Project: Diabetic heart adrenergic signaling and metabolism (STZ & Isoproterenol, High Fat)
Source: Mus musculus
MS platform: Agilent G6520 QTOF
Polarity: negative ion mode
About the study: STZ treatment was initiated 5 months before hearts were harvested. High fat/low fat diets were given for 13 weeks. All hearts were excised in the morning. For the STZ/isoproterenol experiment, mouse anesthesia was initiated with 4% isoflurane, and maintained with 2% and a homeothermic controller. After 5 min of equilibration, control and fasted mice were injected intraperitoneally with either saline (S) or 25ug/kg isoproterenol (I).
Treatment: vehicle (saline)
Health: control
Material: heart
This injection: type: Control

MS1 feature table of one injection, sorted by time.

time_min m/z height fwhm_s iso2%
8.55 136.888 1.2e3 15 -
8.55 206.008 1.1e3 8 -
8.55 870.543 7.9e2 17 -
8.57 806.484 1.4e3 27 -
8.57 108.009 8.0e2 40 -
8.58 832.497 2.5e3 37 -
8.62 1190.084 8.6e2 7 -
8.62 630.160 8.3e2 20 -
8.63 1112.963 1.2e3 190 -
8.63 1037.041 7.8e2 36 -
8.67 914.027 8.4e2 26 -
8.72 789.016 9.3e2 42 -
8.72 210.038 9.0e2 9 -
8.72 876.342 8.2e2 8 -
8.73 503.035 2.9e3 36 -
8.73 375.030 2.4e3 33 -
8.73 628.048 1.9e3 25 -
8.73 1025.019 1.2e3 7 -
8.73 252.014 1.2e3 24 -
8.75 754.062 9.6e2 32 -
8.75 1073.089 9.3e2 31 -
8.77 1126.600 2.6e3 23 -
8.77 627.051 2.3e3 31 -
8.77 1128.095 1.8e3 26 -
8.78 1189.605 2.1e3 24 -
8.78 172.094 9.9e2 12 -
8.80 1137.586 1.3e3 28 -
8.80 1146.580 8.4e2 21 -
8.82 1001.901 1.8e3 10 -
8.82 158.079 8.8e2 11 -
8.83 376.026 3.6e3 34 -
8.83 228.155 9.3e2 8 -
8.85 1064.092 1.6e3 23 -
8.85 999.899 1.6e3 12 -
8.87 1127.099 3.2e3 27 -
8.87 1150.085 7.9e2 9 -
8.88 1072.586 1.6e3 29 -
8.88 880.069 9.5e2 28 -
8.90 1022.071 3.4e3 38 -
8.90 1135.093 2.9e3 29 -
8.90 1074.089 9.7e2 29 -
8.92 1198.099 2.7e3 33 -
8.92 1190.096 1.2e3 20 -
8.93 899.057 2.5e3 39 -
8.93 1138.087 8.3e2 22 -
8.95 1074.586 1.0e3 31 -
8.97 253.012 7.7e2 38 -
8.98 1082.590 1.2e3 36 83
8.98 120.035 7.9e2 12 -
9.00 959.584 2.1e3 45 -
9.00 835.511 8.6e2 20 -
9.00 285.101 7.8e2 13 -
9.02 121.027 1.2e3 11 -
9.02 1146.589 8.4e2 14 -
9.03 538.992 1.0e3 27 -
9.03 833.504 8.3e2 10 -
9.05 834.518 9.2e2 15 -
9.05 960.583 8.0e2 34 -
9.06 1168.064 3.5e3 15 59
9.06 912.549 2.7e3 46 -
9.06 835.515 1.1e3 19 -
9.06 129.040 8.6e2 15 -
9.06 834.513 8.3e2 23 -
9.08 190.050 3.1e3 10 -
9.08 206.006 2.2e3 48 -
9.08 241.970 9.2e2 15 -
9.08 882.554 8.8e2 8 -
9.10 1190.049 2.2e3 12 48
9.10 327.224 1.1e3 10 -
9.10 265.040 9.1e2 10 -
9.10 288.972 8.7e2 13 -
9.10 237.087 8.5e2 12 -
9.10 546.995 7.8e2 15 -
9.11 558.977 2.2e3 14 -
9.11 808.998 1.9e3 12 -
9.11 180.031 1.4e3 18 -
9.11 913.545 1.3e3 76 -
9.11 791.492 9.8e2 28 -
9.11 630.164 8.9e2 8 -
9.11 560.975 7.9e2 13 -
9.11 253.211 7.9e2 32 -
9.13 310.989 1.4e3 16 -
9.13 889.537 1.1e3 25 -
9.13 777.538 9.7e2 76 -
9.13 593.359 8.6e2 21 -
9.13 789.520 7.9e2 12 -
9.15 689.999 3.4e3 13 39
9.15 962.003 2.8e3 10 45
9.15 1087.014 2.7e3 10 51
9.15 830.986 1.2e3 9 -
9.15 285.094 1.1e3 21 -
9.15 173.113 8.7e2 15 -
9.16 580.959 2.1e3 12 -
9.16 1108.998 1.9e3 9 51
9.16 433.966 1.7e3 14 -
9.16 701.461 1.6e3 28 -
9.16 292.979 1.5e3 17 -
9.16 808.498 1.1e3 30 -
9.16 852.964 9.8e2 9 -
9.16 177.033 7.9e2 13 -
